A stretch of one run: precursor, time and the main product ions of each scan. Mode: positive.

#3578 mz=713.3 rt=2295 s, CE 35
612.3; 100
611.3; 97
695.4; 91
469.2; 87
485.3; 64
528.3; 60
569.4; 59
653.4; 58
583.3; 51
541.3; 43
385.2; 42
527.4; 38
667.4; 33
499.3; 33
513.4; 26
651.3; 25
443.3; 24
373.2; 24

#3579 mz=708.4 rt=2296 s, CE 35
664.4; 100
690.3; 77
509.3; 47
499.4; 44
651.0; 36
467.1; 30
622.6; 25
680.4; 24
649.7; 23
511.3; 23
693.4; 23
482.5; 23
413.3; 22
484.2; 19
333.3; 18
547.5; 17
481.3; 17
267.3; 16

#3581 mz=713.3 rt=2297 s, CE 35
695.4; 100
611.4; 91
612.4; 86
469.2; 75
485.3; 68
569.3; 59
528.3; 54
583.4; 47
653.3; 44
385.2; 39
541.3; 39
667.4; 37
499.3; 28
527.4; 28
457.3; 25
373.3; 22
555.3; 22
429.2; 19

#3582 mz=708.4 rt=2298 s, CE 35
690.5; 100
664.3; 84
465.4; 69
665.4; 56
546.3; 48
367.2; 34
691.5; 29
547.7; 28
499.4; 28
550.6; 21
482.3; 20
291.2; 20
663.3; 17
577.3; 17
391.3; 17
352.4; 16
588.6; 16
460.3; 15

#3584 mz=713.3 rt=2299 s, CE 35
695.4; 100
612.3; 92
469.3; 86
611.3; 74
485.3; 58
528.2; 57
569.3; 53
653.3; 50
667.3; 40
583.4; 40
385.2; 38
541.2; 37
499.3; 32
513.3; 25
373.1; 25
527.3; 25
651.4; 24
457.3; 22

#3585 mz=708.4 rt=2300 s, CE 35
690.4; 100
664.3; 77
665.4; 47
465.2; 25
547.2; 21
352.3; 20
562.3; 20
367.3; 20
481.3; 17
676.2; 16
492.5; 16
691.3; 15
594.6; 15
469.0; 15
635.1; 14
588.1; 14
467.3; 14
544.6; 14

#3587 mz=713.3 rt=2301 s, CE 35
695.3; 100
612.3; 67
611.3; 65
469.3; 64
485.3; 44
528.2; 44
667.3; 40
569.4; 35
653.4; 34
583.4; 33
541.4; 27
385.2; 27
651.4; 19
499.3; 19
527.3; 18
467.3; 18
373.2; 18
513.2; 16

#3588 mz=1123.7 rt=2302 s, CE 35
1065.6; 100
1105.6; 25
994.6; 8
1037.6; 4
1066.6; 4
1095.7; 4
863.4; 3

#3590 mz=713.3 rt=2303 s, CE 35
695.3; 100
469.2; 59
611.3; 42
612.4; 41
485.2; 38
667.4; 36
528.3; 30
569.3; 24
583.3; 24
653.4; 20
385.3; 20
641.4; 19
541.3; 17
467.2; 16
527.4; 15
499.2; 14
651.4; 12
487.4; 12

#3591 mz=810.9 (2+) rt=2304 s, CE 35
736.3; 100
680.1; 84
737.0; 79
1164.5; 29
722.6; 24
666.1; 23
787.9; 17
1165.6; 16
788.6; 16
1065.5; 12
1221.5; 12
793.2; 12
727.7; 9
680.9; 8
1222.5; 8
794.1; 8
994.5; 7
801.7; 6

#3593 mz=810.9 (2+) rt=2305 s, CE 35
736.6; 100
680.1; 53
1164.6; 17
666.1; 14
788.6; 11
787.8; 9
793.2; 9
1165.6; 9
1221.6; 8
737.5; 8
1065.5; 8
722.4; 7
723.1; 7
727.7; 6
1066.5; 5
1222.6; 4
994.5; 4
801.7; 4

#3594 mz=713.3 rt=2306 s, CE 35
695.3; 100
469.2; 44
667.4; 37
612.3; 23
485.3; 22
611.4; 21
641.2; 15
467.2; 15
653.3; 14
528.2; 14
569.4; 13
385.3; 11
583.3; 11
487.4; 11
541.4; 10
499.3; 8
651.2; 8
669.4; 7

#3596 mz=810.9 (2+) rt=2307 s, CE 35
736.4; 100
680.1; 86
737.0; 76
1164.5; 30
722.7; 25
787.9; 16
788.6; 16
1165.6; 15
665.9; 14
793.2; 14
1221.6; 12
1065.5; 12
666.5; 11
680.9; 8
1066.5; 8
727.7; 8
994.5; 7
1222.6; 7

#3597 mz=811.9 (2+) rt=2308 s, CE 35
736.8; 100
737.6; 98
680.3; 60
681.0; 41
789.2; 26
1165.6; 21
666.3; 17
1166.6; 15
723.6; 14
722.8; 13
793.7; 13
788.3; 13
667.0; 12
1164.6; 11
794.5; 10
1222.6; 10
1066.5; 10
802.5; 7

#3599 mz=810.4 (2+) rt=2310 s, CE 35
736.3; 100
680.1; 84
737.0; 70
1164.5; 24
666.1; 24
722.6; 19
787.9; 18
788.5; 15
1165.6; 15
1065.5; 13
793.1; 11
1221.6; 11
681.1; 8
1222.6; 8
727.7; 7
1066.5; 6
793.9; 6
994.4; 6

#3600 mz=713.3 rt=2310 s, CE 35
695.3; 100
667.4; 49
469.2; 26
641.4; 16
485.3; 13
487.3; 13
467.3; 12
453.4; 12
611.4; 10
612.4; 10
653.3; 7
583.3; 7
669.3; 7
651.4; 6
528.2; 5
569.3; 5
501.2; 5
551.2; 5

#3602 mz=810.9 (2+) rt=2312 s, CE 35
736.4; 100
737.0; 70
679.9; 50
680.5; 36
1164.5; 28
666.1; 22
788.6; 17
787.9; 16
1165.6; 16
1221.6; 13
1065.5; 12
793.6; 12
722.4; 12
723.0; 11
1222.6; 8
727.7; 8
994.5; 5
1066.6; 5

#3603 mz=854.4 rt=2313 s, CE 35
627.3; 100
631.4; 48
693.3; 20
639.2; 13
465.3; 11
469.2; 8
801.0; 6
836.3; 4
835.4; 4
436.2; 3
423.3; 3
831.2; 3
405.3; 3
621.4; 2
783.2; 2
765.5; 2
477.4; 2

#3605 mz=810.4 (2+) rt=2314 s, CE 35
736.4; 100
737.0; 71
679.8; 58
680.5; 40
1164.5; 29
788.1; 28
665.9; 16
722.4; 15
1165.5; 15
793.7; 13
1065.5; 12
723.1; 11
1221.5; 11
666.5; 11
728.1; 8
1222.6; 6
792.8; 6
1066.6; 6

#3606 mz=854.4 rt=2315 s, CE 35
631.3; 100
627.3; 90
639.2; 28
693.4; 22
469.3; 15
465.3; 11
423.3; 11
801.3; 9
436.3; 6
783.3; 6
800.5; 5
836.3; 5
621.3; 5
831.2; 4
835.4; 4
818.5; 4
477.4; 3
681.3; 3

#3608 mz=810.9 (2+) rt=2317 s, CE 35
736.6; 100
679.9; 32
680.5; 24
788.1; 19
1164.5; 19
722.6; 16
665.9; 9
1165.5; 9
1221.6; 8
1065.5; 8
793.2; 8
666.5; 7
728.1; 5
1222.6; 4
994.4; 4
737.5; 4
801.6; 3
794.0; 3

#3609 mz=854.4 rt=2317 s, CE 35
631.4; 100
627.4; 60
639.2; 30
693.4; 22
469.2; 15
465.2; 11
801.2; 9
836.4; 7
423.4; 7
621.4; 6
477.4; 5
436.3; 5
831.2; 5
835.4; 4
783.4; 4
405.2; 3
459.3; 3
818.7; 3

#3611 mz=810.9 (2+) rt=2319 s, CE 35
736.6; 100
679.9; 34
680.5; 24
1164.6; 18
788.1; 18
666.1; 15
722.6; 14
1165.5; 11
737.5; 8
1065.5; 8
1221.6; 6
793.1; 6
1222.6; 5
727.6; 5
994.5; 4
793.9; 4
308.2; 4
1066.5; 3

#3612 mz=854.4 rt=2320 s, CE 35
631.3; 100
627.3; 57
639.2; 32
693.3; 19
800.9; 16
621.3; 12
469.3; 10
423.3; 8
783.3; 7
477.4; 7
836.5; 7
495.3; 6
567.3; 5
835.4; 5
465.4; 5
765.2; 4
810.3; 4
436.4; 3

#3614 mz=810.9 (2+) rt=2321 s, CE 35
736.6; 100
680.0; 56
666.1; 18
788.1; 17
1164.5; 16
722.6; 14
1165.6; 9
737.4; 8
1065.5; 8
1221.5; 7
793.6; 7
728.1; 5
1222.5; 5
680.9; 4
1066.5; 4
994.5; 4
801.7; 3
792.8; 3

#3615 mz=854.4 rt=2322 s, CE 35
631.3; 100
639.3; 61
627.3; 44
801.2; 25
423.3; 24
836.3; 19
621.4; 18
469.3; 17
783.3; 16
693.5; 13
477.4; 11
800.5; 10
765.2; 8
495.3; 8
638.5; 7
818.0; 7
692.8; 7
831.5; 6

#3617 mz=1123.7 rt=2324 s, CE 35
1065.6; 100
1105.7; 25
994.7; 8
1037.6; 4
1095.7; 3
1066.7; 3

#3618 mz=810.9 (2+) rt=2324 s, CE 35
736.6; 100
679.8; 33
680.5; 21
788.1; 18
1164.5; 18
1165.6; 10
665.9; 10
722.4; 9
1065.5; 8
793.6; 8
737.5; 8
666.5; 8
1221.6; 7
723.1; 5
727.7; 5
1222.6; 4
1066.5; 4
994.4; 3

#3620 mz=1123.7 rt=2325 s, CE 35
1065.6; 100
1105.7; 25
994.6; 8
1037.7; 4
1066.6; 4
1095.7; 4
863.4; 3

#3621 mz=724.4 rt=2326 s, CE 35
706.5; 100
499.2; 87
680.5; 67
467.2; 56
705.6; 48
469.5; 43
681.3; 40
552.1; 34
696.4; 33
707.4; 32
598.6; 32
637.2; 31
611.7; 30
639.4; 29
399.3; 29
562.6; 26
303.3; 25
413.3; 24

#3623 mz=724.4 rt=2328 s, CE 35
706.5; 100
680.0; 78
705.4; 65
483.2; 54
467.4; 41
482.1; 39
465.3; 34
595.4; 29
498.2; 28
371.4; 26
385.5; 26
499.4; 23
707.7; 22
470.4; 22
552.4; 21
696.7; 20
639.5; 19
677.0; 18

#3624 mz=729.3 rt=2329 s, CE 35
611.3; 100
527.3; 53
596.3; 37
695.4; 29
385.2; 25
667.4; 21
627.3; 19
669.3; 19
485.2; 17
301.1; 17
373.2; 16
499.3; 16
711.3; 15
457.3; 15
557.2; 14
473.2; 13
401.3; 12
599.5; 11

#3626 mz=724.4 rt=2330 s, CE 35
680.3; 100
706.4; 81
705.6; 75
523.4; 45
638.7; 43
707.5; 41
399.4; 39
477.3; 39
439.2; 38
664.3; 36
551.5; 36
482.4; 33
483.2; 31
475.3; 30
499.4; 29
666.6; 28
679.3; 27
401.5; 24

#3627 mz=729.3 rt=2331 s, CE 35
611.3; 100
527.2; 54
695.3; 30
596.3; 29
667.4; 22
385.2; 22
485.2; 20
711.3; 19
669.4; 19
627.3; 19
557.3; 17
373.1; 17
499.3; 15
473.3; 15
683.3; 14
467.1; 13
301.2; 13
501.3; 13

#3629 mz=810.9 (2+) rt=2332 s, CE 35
736.6; 100
680.1; 54
1164.6; 18
666.1; 16
722.6; 13
787.9; 11
1165.6; 10
788.6; 9
793.2; 8
1065.5; 7
1221.6; 7
737.4; 6
1222.6; 4
794.0; 4
994.5; 4
681.1; 4
1066.5; 4
728.0; 4

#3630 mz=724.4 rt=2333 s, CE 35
706.5; 100
680.4; 93
705.6; 85
509.2; 40
467.1; 39
481.9; 35
455.3; 34
469.4; 30
608.1; 30
707.3; 30
505.7; 29
595.4; 28
697.3; 28
516.4; 28
366.3; 27
583.0; 27
666.4; 26
209.4; 26

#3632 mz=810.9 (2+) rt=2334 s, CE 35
736.4; 100
737.0; 85
679.9; 56
680.5; 35
788.1; 34
1164.6; 28
666.1; 21
793.2; 15
1165.6; 14
723.2; 12
1065.5; 12
722.4; 11
1221.6; 11
1066.5; 8
727.7; 8
1222.6; 7
994.5; 7
801.7; 5

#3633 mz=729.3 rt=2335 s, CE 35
611.5; 100
527.2; 63
502.3; 50
711.5; 50
657.3; 46
501.3; 45
710.4; 37
467.3; 36
468.3; 35
485.2; 33
596.4; 32
385.3; 32
695.3; 28
627.5; 28
683.3; 27
469.2; 25
557.2; 25
667.4; 24

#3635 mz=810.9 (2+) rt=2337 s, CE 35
736.6; 100
680.0; 53
1164.5; 17
788.1; 17
666.1; 16
1165.5; 10
793.2; 9
737.5; 8
1065.5; 7
723.1; 7
1221.5; 7
722.4; 7
680.9; 6
994.4; 5
1222.6; 5
308.2; 4
1066.5; 4
794.0; 4

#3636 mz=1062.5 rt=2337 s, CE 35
900.3; 100
1044.3; 37
753.3; 30
882.4; 27
771.2; 12
735.5; 11
933.2; 10
1028.3; 9
864.5; 8
362.1; 7
717.3; 7
899.7; 7
789.4; 7
949.7; 6
784.3; 5
503.4; 5
734.7; 5
881.8; 4

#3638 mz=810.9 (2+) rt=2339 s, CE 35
736.4; 100
737.0; 70
679.9; 55
680.5; 32
1164.5; 27
666.1; 22
787.9; 19
1165.6; 17
788.5; 14
722.4; 13
793.3; 13
723.1; 13
1065.5; 11
1221.6; 11
728.2; 8
1222.6; 6
994.5; 6
801.7; 6

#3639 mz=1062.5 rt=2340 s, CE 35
900.3; 100
753.3; 24
1044.3; 23
882.4; 21
735.3; 14
949.7; 8
771.3; 7
1028.5; 6
362.2; 6
864.0; 6
717.5; 5
723.5; 5
503.4; 4
637.5; 4
933.1; 4
706.6; 4
915.5; 3
705.5; 3

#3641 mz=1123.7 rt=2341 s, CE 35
1065.6; 100
1105.7; 24
994.6; 8
1037.6; 4
1095.7; 4
1066.7; 3
863.4; 2

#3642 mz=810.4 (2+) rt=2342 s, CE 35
736.4; 100
737.0; 66
679.9; 46
680.5; 36
1164.5; 29
788.2; 28
722.6; 22
666.1; 21
1165.6; 14
1065.5; 12
1221.6; 11
793.2; 10
727.7; 8
994.5; 6
801.7; 6
1222.6; 6
1066.5; 6
794.0; 4

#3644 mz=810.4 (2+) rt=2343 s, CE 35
736.6; 100
680.0; 50
1164.5; 15
722.6; 15
787.9; 10
788.5; 9
1165.6; 9
793.2; 8
665.9; 8
1221.6; 7
1065.5; 7
666.5; 6
727.7; 5
680.9; 4
1066.5; 4
994.5; 4
1222.6; 4
794.0; 3

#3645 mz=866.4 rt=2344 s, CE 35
848.4; 100
822.4; 42
785.7; 34
838.4; 31
792.9; 30
583.3; 28
819.9; 28
842.9; 24
811.8; 23
727.1; 21
637.2; 20
571.8; 19
704.5; 19
778.1; 17
559.1; 15
553.4; 15
821.3; 15
767.5; 15

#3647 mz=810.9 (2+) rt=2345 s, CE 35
736.6; 100
680.1; 52
788.2; 18
1164.5; 17
666.1; 16
722.6; 12
1165.6; 9
1065.5; 8
737.5; 7
1221.6; 7
793.4; 6
1222.6; 5
727.7; 5
681.0; 5
994.5; 4
801.7; 4
792.8; 4
1066.6; 3

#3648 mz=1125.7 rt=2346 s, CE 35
1066.6; 100
1067.6; 77
1106.7; 23
1107.7; 21
995.7; 6
996.6; 5
1096.7; 3
1097.6; 3
1038.7; 3
1039.7; 3
995.1; 2
864.6; 2

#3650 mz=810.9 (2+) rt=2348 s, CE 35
736.6; 100
679.8; 34
680.5; 19
788.1; 16
1164.5; 16
666.1; 15
722.7; 14
1165.6; 9
793.2; 8
1065.5; 8
737.4; 8
1221.6; 7
727.7; 4
1222.6; 4
801.7; 4
994.5; 3
1066.5; 3
793.9; 3

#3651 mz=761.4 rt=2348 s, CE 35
657.3; 100

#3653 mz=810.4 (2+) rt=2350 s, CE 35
736.6; 100
679.8; 29
680.5; 25
788.1; 18
1164.6; 18
722.7; 15
1165.5; 9
665.9; 9
793.6; 8
1221.6; 8
1065.5; 7
666.6; 7
737.5; 7
727.7; 5
1222.6; 4
801.7; 3
1066.5; 3
792.8; 3

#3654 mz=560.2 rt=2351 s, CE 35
542.2; 100
516.4; 93
544.7; 41
294.9; 40
472.2; 40
275.1; 36
524.3; 36
440.2; 31
277.3; 27
474.2; 27
525.1; 26
538.7; 26
340.6; 23
472.8; 21
528.2; 19
515.3; 19
347.2; 19
548.3; 18

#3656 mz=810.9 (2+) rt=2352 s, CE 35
736.6; 100
679.8; 32
680.5; 28
788.1; 20
1164.5; 19
722.7; 15
665.9; 11
1165.6; 10
737.5; 9
793.6; 8
1065.5; 7
666.5; 7
1221.6; 7
727.9; 6
994.5; 5
1066.5; 4
1222.6; 4
792.9; 3

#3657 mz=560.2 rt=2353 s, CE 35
472.6; 100
516.4; 82
538.3; 70
510.5; 52
542.4; 46
532.3; 39
514.3; 39
541.6; 36
277.3; 36
295.1; 35
474.4; 34
524.6; 31
467.0; 29
492.4; 29
293.0; 28
245.3; 26
463.2; 24
396.8; 24

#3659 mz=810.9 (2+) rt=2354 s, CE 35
736.6; 100
679.9; 32
680.5; 22
788.1; 17
1164.6; 16
666.1; 13
722.6; 13
793.2; 8
1165.6; 8
1221.6; 7
1065.5; 7
737.5; 6
727.8; 5
1222.6; 4
994.5; 4
1066.5; 3
794.0; 3
801.7; 3

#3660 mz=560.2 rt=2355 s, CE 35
538.5; 100
472.9; 58
542.4; 48
516.3; 44
541.5; 40
277.0; 35
463.3; 32
453.5; 31
492.3; 30
532.9; 29
412.9; 26
544.6; 23
528.3; 23
560.4; 20
445.3; 20
524.9; 19
478.7; 19
458.0; 18

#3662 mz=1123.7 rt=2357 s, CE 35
1065.6; 100
1105.7; 24
994.6; 8
1037.6; 4
1095.7; 3
1066.7; 3
863.4; 3

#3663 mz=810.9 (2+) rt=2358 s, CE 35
736.4; 100
737.0; 89
679.9; 53
680.5; 37
1164.6; 30
666.1; 20
787.8; 20
722.4; 17
788.6; 16
1165.5; 15
1065.5; 14
793.1; 14
1221.6; 11
723.1; 10
727.7; 8
1222.6; 7
1066.5; 7
794.0; 7

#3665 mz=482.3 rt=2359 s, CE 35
464.7; 100
446.9; 63
217.2; 11
463.9; 9
231.0; 7
216.6; 6
359.2; 6
473.1; 6
364.2; 5
319.1; 5
376.2; 5
377.0; 4
363.1; 4
440.8; 4
283.1; 3
199.1; 3
438.4; 3
450.2; 3

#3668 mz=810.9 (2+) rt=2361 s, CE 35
736.6; 100
679.8; 28
680.4; 24
788.2; 18
1164.5; 16
722.6; 12
1165.6; 8
665.9; 8
793.6; 7
1065.5; 7
666.5; 7
737.4; 6
1221.6; 6
727.7; 5
1222.6; 4
994.5; 4
801.7; 4
1066.5; 3

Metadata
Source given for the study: Eucommia ulmoides
Instrument: LTQ-FT (Thermo Fisher Scientific)
Run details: isolate: KDRI2022_SE33_EU0001; tissue: leaf; organism: Eucommia ulmoides
Dataset: Eucommia ulmoides leaf metabolite analysis
